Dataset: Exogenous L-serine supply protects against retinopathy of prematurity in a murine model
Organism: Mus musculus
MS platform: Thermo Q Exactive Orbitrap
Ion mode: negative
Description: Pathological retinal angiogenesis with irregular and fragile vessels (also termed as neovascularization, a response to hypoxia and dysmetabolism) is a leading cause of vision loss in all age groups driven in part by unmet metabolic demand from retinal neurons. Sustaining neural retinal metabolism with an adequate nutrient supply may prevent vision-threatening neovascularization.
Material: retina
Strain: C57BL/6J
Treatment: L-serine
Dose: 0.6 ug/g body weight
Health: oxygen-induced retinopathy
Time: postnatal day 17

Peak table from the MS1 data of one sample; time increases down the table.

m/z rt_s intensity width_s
178.9823 919 1.8e4 39
256.8945 919 1.6e4 87
174.9607 919 1.4e4 40
235.9522 921 1.6e4 37
188.9643 921 1.4e4 59
172.9159 921 1.3e4 21
94.9628 922 2.4e4 19
208.9332 922 1.3e4 36
234.9200 925 1.4e4 33
122.9661 925 1.3e4 39
155.9454 926 5.6e4 41
156.9428 926 2.7e4 17
134.9717 926 2.5e4 61
233.9230 926 2.2e4 36
221.0294 926 1.6e4 39
162.9586 926 1.6e4 44
234.9311 926 1.4e4 39
197.9925 926 1.4e4 36
156.9535 926 1.3e4 43
174.9533 928 7.0e4 39
194.9384 928 5.9e4 44
292.8903 928 4.6e4 35
196.9274 928 1.9e4 19
183.9986 928 1.6e4 87
244.9598 929 1.2e4 44
286.0557 932 5.4e4 5
304.0663 932 2.5e4 5
175.0612 933 1.2e4 20
302.1450 934 4.3e4 6
660.2676 934 1.4e4 11
459.9941 934 1.3e4 10
84.7119 934 1.3e4 16
441.9835 936 4.7e4 11
128.5260 936 4.5e4 9
173.0078 936 4.2e4 15
502.0119 936 3.3e4 11
358.0083 936 2.6e4 13
679.0874 936 2.0e4 9
137.5312 936 2.0e4 7
198.0394 936 1.8e4 10
